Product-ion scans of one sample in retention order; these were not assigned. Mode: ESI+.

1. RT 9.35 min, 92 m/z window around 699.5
- 120.078 : 72%
- 205.095 : 44%
- 227.097 : 42%
- 251.098 : 100%
- 279.093 : 52%
- 292.129 : 67%
- 423.214 : 44%
- 441.796 : 39%
- 544.776 : 39%
- 545.744 : 52%
- 573.620 : 58%
- 575.603 : 40%
- 580.625 : 49%
- 584.593 : 41%
- 585.702 : 43%
- 589.654 : 66%
- 603.627 : 51%
- 623.337 : 62%
- 639.322 : 42%
- 657.583 : 39%
- 918.468 : 42%
- 1136.513 : 38%

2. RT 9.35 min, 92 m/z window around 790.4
- 300.160 : 18%
- 419.136 : 51%
- 476.158 : 94%
- 545.174 : 32%
- 563.189 : 19%
- 574.654 : 17%
- 586.586 : 19%
- 594.670 : 22%
- 599.325 : 20%
- 602.203 : 100%
- 603.199 : 56%
- 613.530 : 19%
- 620.216 : 51%
- 625.711 : 18%
- 639.546 : 23%
- 647.552 : 18%
- 670.541 : 17%
- 679.603 : 19%
- 708.509 : 18%
- 712.533 : 19%
- 755.341 : 30%
- 804.394 : 21%

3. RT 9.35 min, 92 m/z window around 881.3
- 120.079 : 64%
- 129.101 : 57%
- 560.652 : 68%
- 686.539 : 66%
- 690.574 : 57%
- 713.462 : 64%
- 724.559 : 100%
- 727.528 : 87%
- 748.508 : 72%
- 755.369 : 59%
- 774.490 : 77%
- 791.596 : 67%
- 792.497 : 81%
- 805.514 : 61%
- 814.475 : 62%
- 818.671 : 93%
- 832.587 : 62%
- 852.385 : 98%
- 869.341 : 64%
- 877.867 : 57%
- 878.416 : 64%
- 1005.434 : 68%

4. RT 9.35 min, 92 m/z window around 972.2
- 687.677 : 71%
- 711.509 : 72%
- 719.579 : 72%
- 727.938 : 64%
- 735.553 : 55%
- 747.538 : 61%
- 755.379 : 74%
- 769.511 : 81%
- 774.463 : 56%
- 785.535 : 66%
- 797.523 : 63%
- 807.918 : 83%
- 815.519 : 67%
- 815.634 : 58%
- 817.416 : 58%
- 818.566 : 84%
- 820.905 : 58%
- 829.923 : 58%
- 853.341 : 59%
- 863.428 : 86%
- 879.395 : 100%
- 990.523 : 88%

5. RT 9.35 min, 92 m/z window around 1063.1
- 263.138 : 23%
- 419.134 : 18%
- 476.156 : 38%
- 477.155 : 9%
- 545.183 : 10%
- 563.192 : 6%
- 602.196 : 43%
- 602.236 : 6%
- 603.202 : 15%
- 604.201 : 6%
- 620.207 : 10%
- 621.206 : 6%
- 920.318 : 8%
- 1053.345 : 13%
- 1054.341 : 7%
- 1067.390 : 100%
- 1068.393 : 45%
- 1069.387 : 16%
- 1069.428 : 6%
- 1070.396 : 7%
- 1083.341 : 11%
- 1084.339 : 10%

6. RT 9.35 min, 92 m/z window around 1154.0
- 553.223 : 87%
- 850.459 : 65%
- 873.549 : 73%
- 892.531 : 100%
- 898.465 : 74%
- 904.392 : 89%
- 923.457 : 71%
- 924.398 : 68%
- 925.362 : 68%
- 926.563 : 68%
- 937.291 : 68%
- 939.478 : 68%
- 961.383 : 69%
- 967.397 : 100%
- 988.387 : 82%
- 1001.363 : 70%
- 1046.514 : 72%
- 1075.313 : 65%
- 1091.278 : 98%
- 1092.306 : 65%
- 1107.273 : 91%
- 1141.647 : 67%

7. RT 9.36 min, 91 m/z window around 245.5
- 141.956 : 21%
- 149.020 : 48%
- 182.959 : 63%
- 205.082 : 31%
- 207.029 : 26%
- 208.940 : 22%
- 212.160 : 54%
- 214.913 : 24%
- 217.104 : 35%
- 223.060 : 70%
- 223.987 : 51%
- 230.174 : 23%
- 230.886 : 27%
- 239.087 : 29%
- 246.860 : 57%
- 258.886 : 19%
- 267.059 : 23%
- 269.955 : 100%
- 271.953 : 93%
- 273.949 : 22%
- 279.155 : 58%
- 281.048 : 34%

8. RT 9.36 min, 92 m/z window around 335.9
- 236.830 : 8%
- 246.859 : 11%
- 258.859 : 9%
- 272.877 : 7%
- 277.856 : 10%
- 281.048 : 100%
- 282.047 : 31%
- 283.047 : 12%
- 295.891 : 7%
- 297.079 : 81%
- 298.080 : 21%
- 299.062 : 20%
- 300.882 : 13%
- 301.137 : 42%
- 308.084 : 14%
- 313.903 : 22%
- 318.880 : 7%
- 341.899 : 7%
- 354.929 : 8%
- 355.066 : 9%
- 371.096 : 8%
- 371.307 : 8%

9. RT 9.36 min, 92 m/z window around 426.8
- 318.786 : 35%
- 341.018 : 28%
- 353.760 : 33%
- 363.783 : 47%
- 367.802 : 34%
- 369.802 : 27%
- 371.794 : 43%
- 391.283 : 27%
- 393.295 : 27%
- 404.789 : 56%
- 408.785 : 40%
- 413.800 : 33%
- 421.322 : 29%
- 421.789 : 27%
- 425.209 : 25%
- 432.884 : 29%
- 441.797 : 76%
- 443.799 : 33%
- 445.118 : 30%
- 445.786 : 36%
- 449.784 : 100%
- 467.788 : 36%

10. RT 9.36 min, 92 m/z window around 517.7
- 263.084 : 18%
- 263.136 : 100%
- 264.140 : 14%
- 291.077 : 13%
- 371.793 : 19%
- 419.133 : 23%
- 441.796 : 81%
- 442.797 : 28%
- 443.801 : 21%
- 445.792 : 71%
- 446.792 : 20%
- 449.786 : 34%
- 476.157 : 19%
- 523.204 : 17%
- 534.191 : 22%
- 535.184 : 14%
- 542.178 : 94%
- 542.682 : 42%
- 543.176 : 17%
- 550.162 : 19%
- 602.196 : 15%
- 627.273 : 15%

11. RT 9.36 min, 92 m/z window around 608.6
- 263.133 : 55%
- 355.067 : 57%
- 431.711 : 59%
- 441.799 : 58%
- 480.732 : 50%
- 485.731 : 69%
- 486.711 : 59%
- 488.732 : 52%
- 516.748 : 65%
- 528.710 : 91%
- 545.645 : 58%
- 546.143 : 100%
- 546.658 : 74%
- 548.770 : 58%
- 554.144 : 71%
- 554.644 : 84%
- 558.618 : 63%
- 567.624 : 65%
- 568.641 : 53%
- 569.127 : 82%
- 571.664 : 56%
- 586.626 : 50%

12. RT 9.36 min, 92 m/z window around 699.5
- 120.077 : 63%
- 188.067 : 42%
- 205.094 : 46%
- 251.101 : 100%
- 279.094 : 62%
- 292.122 : 85%
- 397.241 : 54%
- 423.223 : 47%
- 508.699 : 43%
- 526.723 : 40%
- 558.656 : 54%
- 577.584 : 39%
- 595.646 : 48%
- 600.660 : 50%
- 611.547 : 47%
- 615.592 : 38%
- 621.624 : 77%
- 655.309 : 41%
- 671.579 : 44%
- 692.365 : 50%
- 915.470 : 65%
- 1033.527 : 39%

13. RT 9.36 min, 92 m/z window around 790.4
- 120.078 : 60%
- 201.123 : 56%
- 419.125 : 84%
- 532.795 : 57%
- 548.646 : 60%
- 578.594 : 69%
- 598.684 : 75%
- 599.308 : 100%
- 619.540 : 64%
- 620.568 : 64%
- 624.561 : 56%
- 624.742 : 51%
- 638.723 : 77%
- 650.195 : 68%
- 658.581 : 66%
- 664.577 : 74%
- 686.544 : 54%
- 694.469 : 59%
- 702.719 : 60%
- 715.540 : 60%
- 738.480 : 100%
- 1014.498 : 59%

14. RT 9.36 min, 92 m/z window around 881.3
- 136.074 : 50%
- 633.547 : 60%
- 636.636 : 49%
- 651.659 : 57%
- 669.526 : 55%
- 709.680 : 57%
- 724.655 : 55%
- 739.583 : 48%
- 743.489 : 48%
- 756.519 : 49%
- 759.487 : 54%
- 761.498 : 54%
- 773.545 : 49%
- 779.361 : 57%
- 785.590 : 65%
- 804.506 : 53%
- 870.377 : 52%
- 878.439 : 100%
- 879.437 : 79%
- 929.366 : 65%
- 991.526 : 56%
- 1022.533 : 54%

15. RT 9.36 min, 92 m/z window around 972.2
- 120.078 : 48%
- 712.581 : 48%
- 753.486 : 60%
- 757.579 : 71%
- 785.483 : 50%
- 788.338 : 45%
- 803.951 : 45%
- 804.586 : 59%
- 811.575 : 48%
- 814.484 : 51%
- 816.804 : 63%
- 832.633 : 72%
- 842.596 : 46%
- 843.995 : 46%
- 870.394 : 100%
- 879.437 : 44%
- 881.416 : 44%
- 883.652 : 59%
- 904.406 : 48%
- 996.450 : 44%
- 1121.047 : 47%
- 1178.597 : 62%

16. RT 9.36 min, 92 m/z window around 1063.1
- 263.137 : 31%
- 419.132 : 22%
- 476.156 : 40%
- 477.159 : 15%
- 545.192 : 12%
- 602.195 : 66%
- 603.213 : 18%
- 604.205 : 16%
- 620.198 : 12%
- 844.801 : 12%
- 859.395 : 12%
- 862.440 : 14%
- 880.355 : 16%
- 1053.347 : 12%
- 1054.362 : 14%
- 1067.388 : 100%
- 1068.389 : 64%
- 1069.387 : 27%
- 1070.408 : 14%
- 1083.348 : 20%
- 1089.361 : 14%
- 1089.420 : 13%

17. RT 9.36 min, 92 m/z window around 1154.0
- 201.122 : 50%
- 791.452 : 41%
- 828.544 : 42%
- 833.888 : 47%
- 868.416 : 50%
- 878.400 : 43%
- 904.338 : 44%
- 923.357 : 39%
- 924.525 : 39%
- 928.422 : 44%
- 945.334 : 50%
- 951.368 : 45%
- 952.241 : 40%
- 963.278 : 100%
- 965.408 : 40%
- 971.302 : 45%
- 1008.403 : 41%
- 1014.449 : 51%
- 1040.418 : 47%
- 1041.490 : 42%
- 1059.484 : 47%
- 1185.690 : 42%

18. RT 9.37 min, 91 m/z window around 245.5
- 141.956 : 33%
- 149.021 : 34%
- 182.958 : 51%
- 205.083 : 24%
- 207.030 : 30%
- 212.162 : 75%
- 214.912 : 24%
- 217.102 : 34%
- 223.061 : 63%
- 223.985 : 44%
- 230.173 : 29%
- 230.886 : 30%
- 239.087 : 32%
- 246.859 : 69%
- 252.154 : 26%
- 258.884 : 24%
- 269.955 : 100%
- 271.952 : 98%
- 273.950 : 23%
- 279.155 : 48%
- 281.048 : 37%
- 287.886 : 25%

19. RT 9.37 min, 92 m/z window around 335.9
- 214.913 : 7%
- 236.832 : 10%
- 246.860 : 16%
- 258.860 : 13%
- 259.867 : 8%
- 272.880 : 11%
- 277.859 : 7%
- 279.860 : 7%
- 281.048 : 100%
- 282.049 : 27%
- 283.048 : 17%
- 287.883 : 11%
- 297.080 : 79%
- 298.077 : 18%
- 299.066 : 27%
- 300.872 : 12%
- 301.138 : 52%
- 308.087 : 16%
- 313.902 : 24%
- 355.069 : 12%
- 371.096 : 11%
- 371.313 : 7%

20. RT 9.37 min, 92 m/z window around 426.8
- 255.191 : 41%
- 318.791 : 33%
- 330.792 : 29%
- 371.789 : 49%
- 375.809 : 26%
- 393.290 : 31%
- 399.341 : 27%
- 403.810 : 31%
- 404.791 : 41%
- 413.265 : 29%
- 421.323 : 34%
- 430.886 : 31%
- 432.881 : 31%
- 441.801 : 65%
- 442.794 : 33%
- 445.116 : 27%
- 445.799 : 57%
- 446.795 : 26%
- 447.792 : 26%
- 449.786 : 100%
- 453.779 : 38%
- 467.802 : 32%

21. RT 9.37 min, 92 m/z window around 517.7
- 263.135 : 46%
- 371.792 : 31%
- 372.793 : 11%
- 404.792 : 16%
- 419.131 : 12%
- 439.800 : 18%
- 441.797 : 100%
- 442.798 : 42%
- 443.796 : 29%
- 445.792 : 93%
- 446.797 : 27%
- 447.793 : 18%
- 449.784 : 44%
- 459.810 : 16%
- 463.800 : 14%
- 482.823 : 16%
- 483.825 : 11%
- 486.821 : 12%
- 542.174 : 51%
- 542.678 : 19%
- 550.169 : 13%
- 602.192 : 11%

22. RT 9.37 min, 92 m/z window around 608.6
- 263.140 : 53%
- 355.062 : 100%
- 441.803 : 59%
- 453.707 : 39%
- 498.754 : 41%
- 526.733 : 48%
- 538.701 : 43%
- 547.665 : 40%
- 552.680 : 45%
- 562.729 : 41%
- 563.756 : 45%
- 575.288 : 41%
- 585.750 : 50%
- 596.791 : 57%
- 604.339 : 47%
- 627.279 : 46%
- 633.815 : 52%
- 633.850 : 42%
- 641.808 : 89%
- 641.835 : 43%
- 642.309 : 70%
- 922.464 : 45%

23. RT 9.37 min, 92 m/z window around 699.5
- 120.078 : 83%
- 205.094 : 52%
- 279.100 : 77%
- 292.126 : 68%
- 552.650 : 56%
- 562.742 : 50%
- 569.581 : 57%
- 581.593 : 59%
- 595.636 : 48%
- 607.513 : 45%
- 620.669 : 52%
- 630.070 : 47%
- 634.661 : 65%
- 655.307 : 100%
- 689.357 : 48%
- 690.172 : 62%
- 706.283 : 74%
- 708.296 : 56%
- 712.360 : 67%
- 743.405 : 59%
- 918.447 : 49%
- 936.446 : 47%

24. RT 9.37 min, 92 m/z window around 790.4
- 584.641 : 89%
- 599.312 : 75%
- 602.227 : 70%
- 618.565 : 69%
- 622.845 : 61%
- 640.686 : 62%
- 646.597 : 68%
- 654.497 : 63%
- 660.605 : 79%
- 661.623 : 100%
- 669.688 : 61%
- 676.585 : 64%
- 681.526 : 64%
- 685.310 : 70%
- 721.592 : 66%
- 722.583 : 66%
- 746.656 : 84%
- 788.418 : 75%
- 795.394 : 66%
- 831.362 : 65%
- 968.420 : 76%
- 1186.674 : 81%

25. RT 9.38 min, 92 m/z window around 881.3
- 621.685 : 91%
- 636.344 : 80%
- 652.551 : 96%
- 653.640 : 96%
- 706.541 : 71%
- 719.594 : 65%
- 752.461 : 73%
- 754.528 : 90%
- 754.744 : 100%
- 759.440 : 87%
- 765.366 : 74%
- 774.574 : 68%
- 779.363 : 78%
- 843.431 : 74%
- 851.523 : 92%
- 878.438 : 76%
- 878.483 : 86%
- 879.435 : 86%
- 890.462 : 87%
- 991.513 : 76%
- 997.435 : 69%
- 1121.578 : 85%

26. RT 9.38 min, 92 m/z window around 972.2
- 723.686 : 50%
- 734.548 : 50%
- 737.436 : 50%
- 767.594 : 76%
- 770.446 : 60%
- 779.391 : 51%
- 785.485 : 63%
- 791.550 : 52%
- 793.331 : 63%
- 793.614 : 72%
- 795.346 : 52%
- 800.524 : 58%
- 805.492 : 52%
- 826.516 : 53%
- 832.450 : 88%
- 866.417 : 90%
- 873.403 : 63%
- 878.437 : 100%
- 892.706 : 55%
- 934.453 : 50%
- 983.468 : 80%
- 985.420 : 90%

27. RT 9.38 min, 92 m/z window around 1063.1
- 263.138 : 30%
- 419.135 : 33%
- 476.156 : 54%
- 563.186 : 27%
- 602.202 : 63%
- 603.198 : 28%
- 844.407 : 33%
- 865.474 : 23%
- 875.531 : 23%
- 877.424 : 23%
- 900.595 : 26%
- 901.632 : 24%
- 906.402 : 25%
- 916.420 : 34%
- 919.395 : 25%
- 1067.385 : 100%
- 1068.390 : 76%
- 1068.422 : 39%
- 1069.365 : 31%
- 1070.374 : 30%
- 1082.530 : 26%
- 1084.373 : 60%

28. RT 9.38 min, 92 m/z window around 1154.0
- 120.078 : 43%
- 758.406 : 42%
- 827.484 : 39%
- 838.378 : 39%
- 862.376 : 100%
- 879.450 : 50%
- 893.438 : 66%
- 911.397 : 87%
- 912.463 : 41%
- 913.563 : 51%
- 915.510 : 67%
- 927.507 : 39%
- 930.372 : 52%
- 933.015 : 42%
- 946.387 : 52%
- 965.433 : 48%
- 969.504 : 40%
- 993.471 : 48%
- 995.566 : 43%
- 1023.468 : 93%
- 1073.433 : 56%
- 1093.286 : 51%

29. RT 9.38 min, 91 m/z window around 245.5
- 141.957 : 27%
- 149.020 : 29%
- 182.958 : 50%
- 190.940 : 19%
- 205.084 : 19%
- 207.029 : 22%
- 212.162 : 55%
- 214.915 : 25%
- 217.104 : 27%
- 223.061 : 49%
- 223.984 : 49%
- 230.172 : 31%
- 230.889 : 25%
- 236.829 : 19%
- 246.859 : 65%
- 252.154 : 21%
- 269.954 : 100%
- 271.952 : 87%
- 273.953 : 25%
- 279.155 : 38%
- 281.048 : 30%
- 287.884 : 31%

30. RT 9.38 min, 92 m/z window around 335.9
- 236.828 : 10%
- 246.859 : 15%
- 258.865 : 10%
- 272.874 : 13%
- 277.858 : 13%
- 281.048 : 100%
- 282.049 : 33%
- 283.045 : 15%
- 287.890 : 11%
- 295.885 : 9%
- 297.079 : 78%
- 298.080 : 20%
- 299.060 : 18%
- 299.079 : 11%
- 300.882 : 15%
- 301.136 : 49%
- 302.138 : 9%
- 308.084 : 15%
- 313.902 : 23%
- 318.885 : 11%
- 355.065 : 12%
- 371.098 : 13%

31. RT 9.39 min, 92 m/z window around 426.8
- 230.887 : 29%
- 318.789 : 54%
- 347.812 : 43%
- 359.789 : 30%
- 363.785 : 44%
- 369.802 : 31%
- 371.794 : 77%
- 373.795 : 30%
- 384.819 : 33%
- 393.296 : 46%
- 399.344 : 49%
- 400.774 : 27%
- 404.785 : 53%
- 413.808 : 64%
- 421.331 : 38%
- 429.090 : 29%
- 441.795 : 65%
- 445.111 : 34%
- 445.795 : 65%
- 447.796 : 32%
- 449.788 : 100%
- 453.777 : 33%

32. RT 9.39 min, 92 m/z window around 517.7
- 263.135 : 14%
- 369.796 : 8%
- 371.791 : 28%
- 372.789 : 7%
- 400.792 : 7%
- 404.787 : 12%
- 439.803 : 12%
- 441.796 : 100%
- 442.797 : 40%
- 443.796 : 31%
- 444.796 : 10%
- 445.793 : 91%
- 446.795 : 24%
- 447.791 : 19%
- 449.787 : 41%
- 450.785 : 8%
- 459.813 : 19%
- 463.801 : 13%
- 482.825 : 13%
- 486.817 : 11%
- 542.171 : 13%
- 542.685 : 7%

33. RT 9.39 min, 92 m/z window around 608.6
- 318.790 : 48%
- 355.064 : 64%
- 356.066 : 50%
- 441.795 : 90%
- 445.794 : 43%
- 480.725 : 50%
- 494.648 : 45%
- 508.682 : 44%
- 512.720 : 50%
- 522.776 : 49%
- 535.634 : 51%
- 544.826 : 58%
- 548.763 : 53%
- 558.739 : 59%
- 567.670 : 53%
- 633.821 : 43%
- 641.806 : 100%
- 642.299 : 69%
- 642.330 : 63%
- 655.308 : 58%
- 1044.545 : 55%
- 1128.598 : 46%

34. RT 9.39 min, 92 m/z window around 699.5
- 251.098 : 100%
- 279.093 : 89%
- 292.126 : 100%
- 441.803 : 65%
- 543.661 : 53%
- 552.720 : 64%
- 583.590 : 55%
- 584.695 : 57%
- 596.601 : 60%
- 602.609 : 67%
- 612.628 : 63%
- 616.717 : 83%
- 617.697 : 59%
- 620.669 : 53%
- 641.769 : 78%
- 642.672 : 56%
- 663.311 : 68%
- 844.443 : 56%
- 914.459 : 85%
- 936.428 : 70%
- 1008.431 : 53%
- 1185.648 : 54%

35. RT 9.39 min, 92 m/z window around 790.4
- 189.084 : 45%
- 219.129 : 74%
- 470.244 : 55%
- 559.564 : 56%
- 575.703 : 53%
- 630.598 : 47%
- 641.347 : 81%
- 661.711 : 43%
- 667.551 : 48%
- 671.577 : 46%
- 682.570 : 46%
- 688.738 : 55%
- 692.343 : 56%
- 692.538 : 53%
- 762.417 : 47%
- 795.385 : 100%
- 909.802 : 46%
- 950.410 : 47%
- 995.430 : 53%
- 1185.690 : 70%
- 1194.614 : 44%
- 1198.585 : 47%

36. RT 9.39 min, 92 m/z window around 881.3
- 227.098 : 51%
- 594.747 : 55%
- 660.659 : 67%
- 684.566 : 69%
- 686.570 : 59%
- 700.680 : 97%
- 701.462 : 60%
- 704.812 : 70%
- 739.580 : 51%
- 745.530 : 54%
- 751.579 : 62%
- 756.538 : 46%
- 773.460 : 73%
- 780.362 : 47%
- 814.536 : 48%
- 834.482 : 70%
- 877.479 : 50%
- 878.436 : 100%
- 991.485 : 53%
- 1174.480 : 51%
- 1177.610 : 64%
- 1180.529 : 48%

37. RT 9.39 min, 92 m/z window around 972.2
- 643.485 : 57%
- 653.699 : 58%
- 661.593 : 58%
- 701.527 : 60%
- 763.486 : 55%
- 776.553 : 63%
- 808.453 : 86%
- 809.559 : 79%
- 810.512 : 100%
- 828.391 : 58%
- 833.523 : 54%
- 835.519 : 73%
- 851.503 : 55%
- 852.493 : 59%
- 855.395 : 59%
- 860.440 : 66%
- 860.518 : 88%
- 864.598 : 59%
- 874.416 : 56%
- 881.598 : 67%
- 889.378 : 67%
- 961.495 : 93%

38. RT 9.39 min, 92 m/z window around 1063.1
- 476.157 : 51%
- 749.339 : 52%
- 765.428 : 53%
- 783.261 : 53%
- 796.392 : 54%
- 809.648 : 54%
- 815.367 : 48%
- 819.543 : 54%
- 836.476 : 49%
- 839.410 : 55%
- 858.499 : 49%
- 865.390 : 56%
- 867.662 : 50%
- 882.391 : 47%
- 894.414 : 50%
- 924.187 : 58%
- 949.380 : 52%
- 962.465 : 59%
- 1067.358 : 86%
- 1067.413 : 100%
- 1070.318 : 48%
- 1098.626 : 49%

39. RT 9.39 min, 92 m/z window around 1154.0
- 757.662 : 59%
- 794.519 : 61%
- 800.398 : 54%
- 835.492 : 55%
- 853.508 : 63%
- 866.541 : 56%
- 866.653 : 56%
- 868.374 : 74%
- 888.515 : 96%
- 915.504 : 58%
- 928.363 : 66%
- 931.404 : 66%
- 943.314 : 66%
- 949.423 : 55%
- 986.376 : 68%
- 996.440 : 68%
- 1019.377 : 99%
- 1021.366 : 69%
- 1030.401 : 100%
- 1044.616 : 70%
- 1051.292 : 62%
- 1187.591 : 58%

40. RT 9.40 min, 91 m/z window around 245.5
- 141.956 : 25%
- 149.020 : 32%
- 182.959 : 38%
- 190.940 : 16%
- 205.085 : 22%
- 207.029 : 19%
- 208.941 : 22%
- 212.161 : 28%
- 214.914 : 23%
- 217.104 : 20%
- 223.059 : 50%
- 223.985 : 45%
- 230.887 : 28%
- 239.086 : 21%
- 246.860 : 55%
- 267.057 : 17%
- 269.955 : 100%
- 271.953 : 86%
- 273.951 : 16%
- 279.157 : 31%
- 281.045 : 24%
- 287.888 : 17%

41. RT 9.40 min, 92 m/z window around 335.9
- 236.835 : 9%
- 246.859 : 13%
- 258.861 : 11%
- 272.875 : 10%
- 277.857 : 10%
- 281.048 : 100%
- 282.049 : 27%
- 283.047 : 20%
- 287.888 : 8%
- 294.860 : 7%
- 295.887 : 7%
- 297.079 : 76%
- 298.080 : 21%
- 299.063 : 32%
- 300.876 : 11%
- 301.138 : 63%
- 302.143 : 9%
- 308.088 : 12%
- 313.904 : 17%
- 355.066 : 11%
- 371.094 : 7%
- 371.314 : 11%

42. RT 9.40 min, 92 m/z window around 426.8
- 214.915 : 36%
- 255.190 : 38%
- 318.796 : 46%
- 363.792 : 66%
- 369.801 : 45%
- 371.794 : 56%
- 375.797 : 35%
- 393.292 : 38%
- 399.348 : 44%
- 404.792 : 56%
- 413.809 : 34%
- 417.795 : 36%
- 421.325 : 53%
- 429.085 : 43%
- 430.880 : 43%
- 439.801 : 37%
- 441.800 : 98%
- 442.808 : 37%
- 445.791 : 79%
- 449.784 : 100%
- 453.784 : 39%
- 467.804 : 47%

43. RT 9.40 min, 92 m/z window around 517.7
- 263.135 : 8%
- 371.791 : 34%
- 404.792 : 14%
- 413.802 : 9%
- 439.804 : 13%
- 441.800 : 100%
- 442.799 : 43%
- 443.796 : 33%
- 445.795 : 85%
- 446.793 : 27%
- 447.794 : 12%
- 449.785 : 42%
- 450.789 : 9%
- 453.782 : 9%
- 459.810 : 15%
- 460.814 : 7%
- 463.800 : 15%
- 482.822 : 14%
- 483.826 : 9%
- 486.815 : 13%
- 487.823 : 7%
- 530.253 : 12%

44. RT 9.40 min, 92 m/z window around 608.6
- 355.070 : 41%
- 436.778 : 27%
- 441.803 : 47%
- 445.800 : 26%
- 453.730 : 25%
- 468.807 : 28%
- 501.687 : 28%
- 503.631 : 29%
- 504.764 : 39%
- 512.735 : 29%
- 513.726 : 34%
- 514.743 : 29%
- 529.737 : 28%
- 552.724 : 32%
- 562.729 : 36%
- 590.784 : 28%
- 591.707 : 28%
- 604.832 : 28%
- 641.818 : 71%
- 642.309 : 100%
- 655.302 : 29%
- 655.805 : 45%

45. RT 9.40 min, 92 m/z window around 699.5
- 227.098 : 50%
- 279.107 : 52%
- 292.125 : 100%
- 308.124 : 55%
- 423.216 : 63%
- 483.182 : 64%
- 546.694 : 73%
- 552.665 : 57%
- 561.609 : 58%
- 572.662 : 92%
- 574.661 : 56%
- 588.673 : 84%
- 608.589 : 58%
- 623.353 : 63%
- 636.680 : 51%
- 663.376 : 56%
- 693.347 : 50%
- 706.288 : 67%
- 706.777 : 58%
- 718.299 : 84%
- 918.470 : 62%
- 1185.699 : 84%

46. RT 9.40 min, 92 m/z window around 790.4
- 219.136 : 38%
- 525.664 : 38%
- 546.690 : 62%
- 572.755 : 36%
- 593.689 : 73%
- 628.645 : 44%
- 633.548 : 43%
- 640.660 : 38%
- 659.540 : 35%
- 662.566 : 49%
- 671.649 : 44%
- 676.677 : 43%
- 685.433 : 36%
- 696.574 : 36%
- 698.549 : 50%
- 706.562 : 42%
- 795.396 : 100%
- 796.421 : 35%
- 803.415 : 39%
- 863.412 : 48%
- 1071.498 : 36%
- 1185.699 : 45%

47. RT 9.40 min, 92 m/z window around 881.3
- 279.095 : 63%
- 475.216 : 100%
- 624.567 : 57%
- 677.653 : 60%
- 678.747 : 90%
- 711.601 : 64%
- 724.408 : 65%
- 726.476 : 65%
- 755.384 : 57%
- 764.535 : 76%
- 778.584 : 90%
- 779.344 : 64%
- 812.297 : 92%
- 823.527 : 66%
- 854.520 : 60%
- 875.449 : 92%
- 878.446 : 75%
- 920.968 : 63%
- 921.998 : 66%
- 1121.508 : 58%
- 1135.536 : 85%
- 1153.579 : 70%

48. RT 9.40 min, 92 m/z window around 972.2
- 526.249 : 59%
- 711.731 : 74%
- 713.542 : 68%
- 724.551 : 81%
- 726.520 : 75%
- 736.540 : 57%
- 741.599 : 57%
- 749.622 : 60%
- 754.516 : 83%
- 766.510 : 58%
- 776.557 : 65%
- 780.372 : 78%
- 790.519 : 59%
- 800.564 : 79%
- 805.526 : 66%
- 824.401 : 67%
- 825.499 : 100%
- 847.366 : 68%
- 906.547 : 63%
- 973.388 : 58%
- 973.467 : 76%
- 1047.456 : 68%

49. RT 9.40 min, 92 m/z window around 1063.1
- 602.211 : 56%
- 759.936 : 48%
- 763.322 : 60%
- 798.600 : 49%
- 810.421 : 56%
- 824.488 : 100%
- 850.488 : 63%
- 854.412 : 57%
- 858.372 : 51%
- 869.441 : 51%
- 877.522 : 77%
- 880.361 : 58%
- 881.958 : 48%
- 893.486 : 49%
- 902.436 : 52%
- 919.532 : 50%
- 965.494 : 51%
- 982.543 : 61%
- 986.293 : 51%
- 991.403 : 51%
- 1068.386 : 92%
- 1083.333 : 86%

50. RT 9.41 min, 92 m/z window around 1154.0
- 201.119 : 55%
- 832.571 : 64%
- 836.388 : 77%
- 878.426 : 53%
- 898.286 : 60%
- 905.323 : 54%
- 910.394 : 54%
- 915.560 : 54%
- 916.532 : 68%
- 926.423 : 82%
- 938.959 : 68%
- 959.446 : 69%
- 968.437 : 97%
- 985.374 : 56%
- 989.458 : 70%
- 991.506 : 77%
- 1000.390 : 64%
- 1010.463 : 53%
- 1041.393 : 65%
- 1180.553 : 61%
- 1185.689 : 100%
- 1186.686 : 100%

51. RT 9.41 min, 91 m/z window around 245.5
- 141.956 : 24%
- 149.019 : 37%
- 182.960 : 51%
- 190.938 : 16%
- 205.082 : 32%
- 207.031 : 26%
- 212.162 : 18%
- 214.914 : 25%
- 217.103 : 31%
- 223.062 : 59%
- 223.988 : 39%
- 230.887 : 27%
- 239.088 : 30%
- 246.860 : 53%
- 258.885 : 18%
- 267.059 : 18%
- 269.955 : 100%
- 271.954 : 77%
- 273.952 : 18%
- 279.156 : 47%
- 281.049 : 31%
- 287.888 : 20%

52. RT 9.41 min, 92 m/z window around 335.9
- 236.832 : 10%
- 246.861 : 17%
- 258.859 : 10%
- 272.875 : 12%
- 277.857 : 11%
- 279.857 : 7%
- 281.048 : 100%
- 282.051 : 28%
- 283.040 : 7%
- 295.893 : 9%
- 297.079 : 79%
- 298.079 : 21%
- 299.067 : 28%
- 300.883 : 13%
- 301.138 : 55%
- 302.145 : 9%
- 308.086 : 16%
- 313.904 : 16%
- 355.065 : 10%
- 356.069 : 8%
- 371.096 : 9%
- 371.309 : 8%

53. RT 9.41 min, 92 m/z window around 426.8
- 318.788 : 28%
- 353.760 : 28%
- 363.791 : 36%
- 367.798 : 25%
- 369.797 : 30%
- 371.795 : 50%
- 399.345 : 28%
- 404.787 : 43%
- 421.322 : 36%
- 425.210 : 27%
- 429.087 : 30%
- 431.819 : 26%
- 432.883 : 41%
- 441.799 : 84%
- 442.805 : 37%
- 445.117 : 29%
- 445.791 : 69%
- 446.791 : 25%
- 447.792 : 40%
- 449.791 : 100%
- 450.788 : 26%
- 453.775 : 27%

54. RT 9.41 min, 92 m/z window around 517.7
- 359.794 : 7%
- 371.792 : 27%
- 372.798 : 7%
- 404.791 : 14%
- 413.805 : 9%
- 439.807 : 12%
- 441.799 : 100%
- 442.800 : 38%
- 443.800 : 27%
- 444.800 : 7%
- 445.792 : 78%
- 446.792 : 20%
- 447.791 : 18%
- 449.786 : 30%
- 450.784 : 6%
- 453.779 : 7%
- 459.808 : 13%
- 461.803 : 6%
- 463.797 : 13%
- 467.791 : 7%
- 482.828 : 17%
- 486.818 : 10%

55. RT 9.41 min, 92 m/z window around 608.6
- 355.068 : 100%
- 356.064 : 47%
- 441.793 : 69%
- 459.799 : 48%
- 461.668 : 48%
- 481.729 : 46%
- 487.227 : 50%
- 491.656 : 56%
- 498.757 : 44%
- 500.849 : 50%
- 513.731 : 44%
- 514.686 : 54%
- 520.887 : 51%
- 527.727 : 55%
- 528.719 : 48%
- 530.734 : 45%
- 549.717 : 44%
- 553.224 : 44%
- 568.775 : 46%
- 574.600 : 45%
- 576.687 : 47%
- 634.322 : 43%

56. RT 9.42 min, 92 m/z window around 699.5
- 120.077 : 31%
- 188.067 : 31%
- 205.096 : 44%
- 292.126 : 100%
- 308.118 : 79%
- 336.114 : 66%
- 423.218 : 34%
- 483.196 : 40%
- 506.256 : 29%
- 524.269 : 43%
- 530.651 : 40%
- 549.685 : 37%
- 558.237 : 29%
- 566.617 : 29%
- 615.563 : 42%
- 624.663 : 30%
- 639.607 : 30%
- 710.368 : 52%
- 914.454 : 42%
- 915.460 : 49%
- 936.432 : 51%
- 1084.472 : 33%

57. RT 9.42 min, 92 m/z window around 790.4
- 415.247 : 76%
- 558.580 : 73%
- 595.648 : 83%
- 597.629 : 72%
- 599.285 : 89%
- 620.478 : 62%
- 620.599 : 68%
- 620.717 : 96%
- 648.651 : 75%
- 670.943 : 77%
- 674.674 : 59%
- 676.617 : 74%
- 677.548 : 80%
- 689.521 : 63%
- 699.615 : 66%
- 735.596 : 62%
- 746.319 : 59%
- 756.569 : 100%
- 766.393 : 63%
- 795.400 : 74%
- 827.362 : 69%
- 861.387 : 67%

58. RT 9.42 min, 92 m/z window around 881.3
- 120.080 : 92%
- 506.280 : 70%
- 668.539 : 65%
- 675.564 : 68%
- 698.575 : 69%
- 706.540 : 66%
- 731.527 : 74%
- 734.450 : 84%
- 736.592 : 65%
- 747.618 : 65%
- 768.519 : 89%
- 771.637 : 73%
- 780.565 : 73%
- 805.555 : 88%
- 857.497 : 98%
- 878.426 : 67%
- 879.465 : 78%
- 903.404 : 75%
- 918.449 : 65%
- 927.422 : 65%
- 949.455 : 66%
- 1128.521 : 100%

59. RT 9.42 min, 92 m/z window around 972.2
- 288.923 : 52%
- 660.297 : 47%
- 695.377 : 48%
- 701.460 : 48%
- 706.625 : 48%
- 716.562 : 54%
- 717.643 : 49%
- 751.603 : 100%
- 759.577 : 50%
- 779.355 : 51%
- 789.475 : 51%
- 798.539 : 46%
- 798.637 : 52%
- 804.481 : 52%
- 815.455 : 46%
- 834.501 : 53%
- 841.438 : 53%
- 857.466 : 47%
- 864.923 : 72%
- 892.479 : 48%
- 932.417 : 50%
- 971.379 : 57%

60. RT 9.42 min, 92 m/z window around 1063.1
- 120.077 : 43%
- 707.584 : 47%
- 773.305 : 49%
- 782.672 : 44%
- 801.421 : 67%
- 807.532 : 50%
- 816.576 : 56%
- 845.550 : 52%
- 846.421 : 43%
- 866.444 : 52%
- 879.397 : 85%
- 887.891 : 47%
- 902.436 : 59%
- 922.478 : 48%
- 924.519 : 54%
- 934.462 : 45%
- 952.454 : 46%
- 964.412 : 49%
- 982.434 : 50%
- 1067.424 : 100%
- 1068.384 : 45%
- 1076.036 : 65%

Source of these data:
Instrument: TripleTOF 6600
